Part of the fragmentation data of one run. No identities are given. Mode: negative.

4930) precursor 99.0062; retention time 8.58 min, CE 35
strong (>30%): 59.0135 60.9926
medium (5-30%): 63.0900 69.9570 70.0972

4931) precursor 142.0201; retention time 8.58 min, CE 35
strong (>30%): 59.0135
medium (5-30%): 60.0168
weak (<5%): 59.9839 62.9863 66.9647 93.8856 96.9855 108.9825

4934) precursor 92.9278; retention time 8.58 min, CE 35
strong (>30%): 53.9426 58.0550 63.0373 63.9914 65.0141

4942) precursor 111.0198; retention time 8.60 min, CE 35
strong (>30%): 51.0034 60.7187 61.6731 62.1278 76.8683 78.5968 98.2474 111.0194

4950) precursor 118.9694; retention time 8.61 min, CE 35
strong (>30%): 59.0135

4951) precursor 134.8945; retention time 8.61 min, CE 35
strong (>30%): 51.4067 59.0135 80.8250 100.4278 130.2762 134.8940
medium (5-30%): 73.7709 119.1700

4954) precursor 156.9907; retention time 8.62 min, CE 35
strong (>30%): 59.0135

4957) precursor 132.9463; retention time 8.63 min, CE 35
strong (>30%): 59.0134 71.0135 115.0034
medium (5-30%): 72.9926

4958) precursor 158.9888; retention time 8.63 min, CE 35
strong (>30%): 59.0135
medium (5-30%): 61.0176
weak (<5%): 60.0169 125.0859 143.0454

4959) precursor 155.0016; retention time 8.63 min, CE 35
strong (>30%): 59.0135
weak (<5%): 76.9696 78.9586

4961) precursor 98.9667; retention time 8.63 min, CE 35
strong (>30%): 59.0135 60.9927
medium (5-30%): 53.0181 54.0661 55.9678 56.0682 96.9279

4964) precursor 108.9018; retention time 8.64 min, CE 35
strong (>30%): 65.4768 72.4690 87.9195 93.7653 94.6401 98.2078

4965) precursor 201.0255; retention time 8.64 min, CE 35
strong (>30%): 59.0135
medium (5-30%): 59.9241 62.0627 68.9613

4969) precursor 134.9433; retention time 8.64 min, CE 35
strong (>30%): 59.0134 63.9247 99.9254 107.0496

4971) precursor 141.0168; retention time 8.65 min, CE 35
strong (>30%): 59.0135

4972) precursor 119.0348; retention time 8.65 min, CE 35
strong (>30%): 59.0135

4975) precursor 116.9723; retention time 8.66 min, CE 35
strong (>30%): 59.0134 73.0292 99.9253
medium (5-30%): 72.8840

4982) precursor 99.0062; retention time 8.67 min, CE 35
strong (>30%): 59.0136 60.9928
medium (5-30%): 75.0598 76.9483 85.0611

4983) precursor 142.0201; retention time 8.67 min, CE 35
strong (>30%): 59.0135
medium (5-30%): 60.0169
weak (<5%): 63.3934 66.1226 68.6019 73.8219 81.9762 101.6390 104.1547 133.2981

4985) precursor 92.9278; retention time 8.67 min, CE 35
strong (>30%): 56.4389 57.9421 65.0141 80.8484

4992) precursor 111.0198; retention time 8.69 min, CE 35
strong (>30%): 56.5099 87.1683 102.3173 111.0194
medium (5-30%): 65.2272

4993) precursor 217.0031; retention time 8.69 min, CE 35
strong (>30%): 59.0135
medium (5-30%): 53.7623 66.1986 74.9323 119.5043 147.3743 159.4548 170.4983 173.5549 174.9923

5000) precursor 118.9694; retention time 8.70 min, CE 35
strong (>30%): 59.0135

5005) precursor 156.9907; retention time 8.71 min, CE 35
strong (>30%): 59.0135

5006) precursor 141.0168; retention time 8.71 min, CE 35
strong (>30%): 59.0135

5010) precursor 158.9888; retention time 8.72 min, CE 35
strong (>30%): 59.0135
weak (<5%): 61.0176 93.1314 150.0951

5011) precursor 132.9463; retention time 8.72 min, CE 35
strong (>30%): 59.0136 71.0135 115.0032
medium (5-30%): 99.8596

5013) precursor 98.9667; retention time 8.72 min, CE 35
strong (>30%): 59.0136 60.9926
medium (5-30%): 50.2306 77.8900 79.4029 81.2778 82.3346 82.4970

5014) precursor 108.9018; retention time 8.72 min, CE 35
strong (>30%): 52.4903 53.6557 54.5357 62.7221 80.2818 85.9540 98.4077

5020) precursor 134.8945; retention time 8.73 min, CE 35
strong (>30%): 58.9915 59.0134 92.0249 99.9253 124.9298 126.0304 134.8942

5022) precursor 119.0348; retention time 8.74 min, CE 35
strong (>30%): 59.0136

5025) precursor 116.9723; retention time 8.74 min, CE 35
strong (>30%): 59.0134 68.8794 73.0290 99.9253
medium (5-30%): 87.8991

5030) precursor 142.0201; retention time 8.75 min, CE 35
strong (>30%): 59.0135
medium (5-30%): 60.0169
weak (<5%): 61.8860 86.9721

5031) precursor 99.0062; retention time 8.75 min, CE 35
strong (>30%): 59.0136 60.9928 69.4066
medium (5-30%): 51.8977 61.3037 86.1896

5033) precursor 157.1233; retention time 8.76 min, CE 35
strong (>30%): 59.0135

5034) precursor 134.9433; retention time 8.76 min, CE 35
strong (>30%): 59.0134 98.0416 98.9513

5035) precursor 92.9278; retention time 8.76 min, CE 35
strong (>30%): 50.1705 53.5753 57.6244 59.0135 65.0140 68.6742 74.3417 80.6974

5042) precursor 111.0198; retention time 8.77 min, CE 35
strong (>30%): 50.5042 54.7695 65.9401 108.4737 111.0195

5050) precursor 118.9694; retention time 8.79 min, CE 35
strong (>30%): 59.0135

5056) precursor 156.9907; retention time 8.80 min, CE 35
strong (>30%): 59.0135

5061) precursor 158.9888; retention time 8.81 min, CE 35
strong (>30%): 59.0135
weak (<5%): 60.0168 60.9927 61.0176 61.0284 85.0743 155.1420 155.8817

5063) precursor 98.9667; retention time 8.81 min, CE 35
strong (>30%): 59.0135 60.9928
medium (5-30%): 51.9915 57.8921

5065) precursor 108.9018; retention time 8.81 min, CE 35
strong (>30%): 50.9452 63.3390 68.7675 72.8646 76.2255 89.8222

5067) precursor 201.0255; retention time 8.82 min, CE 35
strong (>30%): 59.0135
medium (5-30%): 57.9001 89.1237 92.0410 113.0501 175.8635

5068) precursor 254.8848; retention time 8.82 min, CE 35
strong (>30%): 59.0135
medium (5-30%): 156.9902
weak (<5%): 96.9373 116.9721 123.8351 130.8569 131.0820 134.8436 173.1039

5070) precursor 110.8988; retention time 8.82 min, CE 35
strong (>30%): 55.3794 55.9724 56.4207 65.7559 99.8055 103.9758

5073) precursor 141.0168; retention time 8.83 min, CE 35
strong (>30%): 59.0135

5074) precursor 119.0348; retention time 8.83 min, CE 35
strong (>30%): 59.0135

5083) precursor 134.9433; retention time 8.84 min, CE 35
strong (>30%): 59.0135 68.9552 99.9256 103.9384 107.0357 112.0242

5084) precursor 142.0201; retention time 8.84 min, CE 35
strong (>30%): 59.0135
medium (5-30%): 60.0168
weak (<5%): 67.4177 67.5121 78.6860 115.9006

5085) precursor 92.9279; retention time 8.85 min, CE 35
strong (>30%): 64.9216 65.0140 65.8872 65.9980 78.9688

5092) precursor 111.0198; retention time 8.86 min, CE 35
strong (>30%): 50.4620 111.0194

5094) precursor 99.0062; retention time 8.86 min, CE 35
strong (>30%): 59.0136 60.9926
medium (5-30%): 58.5359 59.6343 60.5764 87.7514

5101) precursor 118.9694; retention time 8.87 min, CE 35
strong (>30%): 59.0136

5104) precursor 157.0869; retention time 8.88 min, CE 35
strong (>30%): 59.0135

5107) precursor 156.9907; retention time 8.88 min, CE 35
strong (>30%): 59.0135

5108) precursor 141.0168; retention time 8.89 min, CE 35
strong (>30%): 59.0135

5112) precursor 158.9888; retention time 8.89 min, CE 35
strong (>30%): 59.0135
weak (<5%): 53.8943 60.0167 61.0176 95.9471 144.1527

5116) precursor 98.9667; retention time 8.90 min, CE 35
strong (>30%): 59.0134 60.9928
medium (5-30%): 67.0898 67.9498 75.0226

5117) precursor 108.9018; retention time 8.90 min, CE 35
strong (>30%): 51.2367 54.4976 55.7876 90.9889 96.8156

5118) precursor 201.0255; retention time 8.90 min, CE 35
strong (>30%): 59.0135
medium (5-30%): 73.9966 80.9810 99.0177 136.9723 144.1617 154.1338

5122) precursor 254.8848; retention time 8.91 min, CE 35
strong (>30%): 59.0135
medium (5-30%): 156.9903
weak (<5%): 54.9118 63.9862 116.9720 117.8900 117.9129 149.9624 244.2873

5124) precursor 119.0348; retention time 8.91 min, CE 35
strong (>30%): 59.0136

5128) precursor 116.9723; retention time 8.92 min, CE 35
strong (>30%): 59.0134 73.0291 99.9253
medium (5-30%): 91.9521 114.0878

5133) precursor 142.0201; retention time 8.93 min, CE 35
strong (>30%): 59.0135
medium (5-30%): 60.0168
weak (<5%): 51.3296 53.4473 60.6362 75.7950 105.3103 109.2169 117.3015 117.4681

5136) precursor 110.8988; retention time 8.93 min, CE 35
strong (>30%): 54.3653 70.2690 77.3506 93.1947 106.4687

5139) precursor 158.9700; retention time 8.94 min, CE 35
strong (>30%): 59.0135
weak (<5%): 51.9547 55.9431 60.0167 60.9926 61.0176 138.0453 149.9887 150.0014

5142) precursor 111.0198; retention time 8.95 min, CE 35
strong (>30%): 52.9213 55.9344 57.5780 64.5694 90.5151 104.1562 111.0193

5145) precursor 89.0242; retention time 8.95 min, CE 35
strong (>30%): 60.2697 85.8773 89.0240

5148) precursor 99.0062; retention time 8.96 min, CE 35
strong (>30%): 59.0135 60.9928
medium (5-30%): 50.8268 56.1681 59.7011 62.7621 69.4413 78.6182 95.7210

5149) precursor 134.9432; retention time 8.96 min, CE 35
strong (>30%): 59.0134 93.9378 122.0400

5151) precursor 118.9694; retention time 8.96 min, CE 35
strong (>30%): 59.0135

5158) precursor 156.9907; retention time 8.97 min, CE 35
strong (>30%): 59.0135

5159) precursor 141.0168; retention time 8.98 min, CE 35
strong (>30%): 59.0135

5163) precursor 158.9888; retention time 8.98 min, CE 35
strong (>30%): 59.0135
medium (5-30%): 61.0176
weak (<5%): 60.0167 84.0826

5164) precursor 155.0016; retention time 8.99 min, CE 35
strong (>30%): 59.0135
weak (<5%): 76.9695 78.9586

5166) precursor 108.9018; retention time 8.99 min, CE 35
strong (>30%): 50.0365 59.5204 65.2677 71.5886 77.1718 88.1706 92.3318

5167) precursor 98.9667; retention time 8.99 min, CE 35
strong (>30%): 59.0134 60.9928
medium (5-30%): 51.3425 56.5371 58.3658 60.6069 73.7329 78.2060 87.8456

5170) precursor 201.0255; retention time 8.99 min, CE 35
strong (>30%): 59.0135
medium (5-30%): 68.9919 94.1282 96.1214

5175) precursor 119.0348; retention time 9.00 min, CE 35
strong (>30%): 59.0135

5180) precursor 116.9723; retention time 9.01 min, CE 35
strong (>30%): 59.0134 63.0413 73.0290 93.8763 99.9253
medium (5-30%): 51.9013 67.0752 84.9225

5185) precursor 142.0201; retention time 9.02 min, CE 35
strong (>30%): 59.0135
medium (5-30%): 60.0169
weak (<5%): 63.4246 65.1725 66.3295 85.4485 86.2932 86.6032 104.1939

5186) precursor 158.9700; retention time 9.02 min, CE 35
strong (>30%): 59.0135
medium (5-30%): 61.0176
weak (<5%): 60.0168 60.9925 67.9599 108.0679 140.9972

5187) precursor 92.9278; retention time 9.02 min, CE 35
strong (>30%): 50.1164 57.1864 59.0134 61.2500 61.5006 65.0141 67.5865

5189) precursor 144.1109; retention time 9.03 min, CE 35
strong (>30%): 59.0134 61.9878
medium (5-30%): 50.0677 117.0903

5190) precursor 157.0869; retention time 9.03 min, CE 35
strong (>30%): 59.0135

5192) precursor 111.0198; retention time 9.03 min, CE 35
strong (>30%): 54.1010 64.8996 77.2579 97.6621 111.0194
medium (5-30%): 52.8301

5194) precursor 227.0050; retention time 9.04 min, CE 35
strong (>30%): 59.0135
medium (5-30%): 148.9730 166.9832

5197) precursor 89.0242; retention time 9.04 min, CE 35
strong (>30%): 50.4157 71.5206 89.0240

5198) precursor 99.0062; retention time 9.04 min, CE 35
strong (>30%): 59.0135 60.9926
medium (5-30%): 60.6314 67.3290 76.2725 79.2990 81.0190 82.4493 96.1981 96.4273

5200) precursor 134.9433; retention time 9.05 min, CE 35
strong (>30%): 59.0134 60.9082 63.0751 74.0547 92.0248 104.0412 110.0252

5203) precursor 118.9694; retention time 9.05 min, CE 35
strong (>30%): 59.0135

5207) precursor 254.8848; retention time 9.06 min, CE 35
strong (>30%): 59.0135
medium (5-30%): 116.9718 156.9902
weak (<5%): 58.0111 80.0394 149.9748 149.9936 149.9997 212.2075 223.9093

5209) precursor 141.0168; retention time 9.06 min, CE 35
strong (>30%): 59.0135

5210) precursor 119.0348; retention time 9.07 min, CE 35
strong (>30%): 59.0135

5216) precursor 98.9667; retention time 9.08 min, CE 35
strong (>30%): 59.0134 60.9928
medium (5-30%): 52.2501 74.5558

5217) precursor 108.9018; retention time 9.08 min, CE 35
strong (>30%): 62.7967 63.3982 75.2177 105.1157

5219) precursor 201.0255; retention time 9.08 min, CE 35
strong (>30%): 59.0135
medium (5-30%): 55.0247 58.9697 89.0696 111.0852 127.0709 159.8721 183.1666

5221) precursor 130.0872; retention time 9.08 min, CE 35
strong (>30%): 55.0695 55.6429 66.3465 84.4413 84.4522 102.6302

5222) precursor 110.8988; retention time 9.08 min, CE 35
strong (>30%): 58.9403 74.9308 90.0787

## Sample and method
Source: Vibrio cholerae
MS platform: Thermo Fusion Orbitrap
Material: bacterial cells
Method: hilic neg
Strain: N16961 background
Sample: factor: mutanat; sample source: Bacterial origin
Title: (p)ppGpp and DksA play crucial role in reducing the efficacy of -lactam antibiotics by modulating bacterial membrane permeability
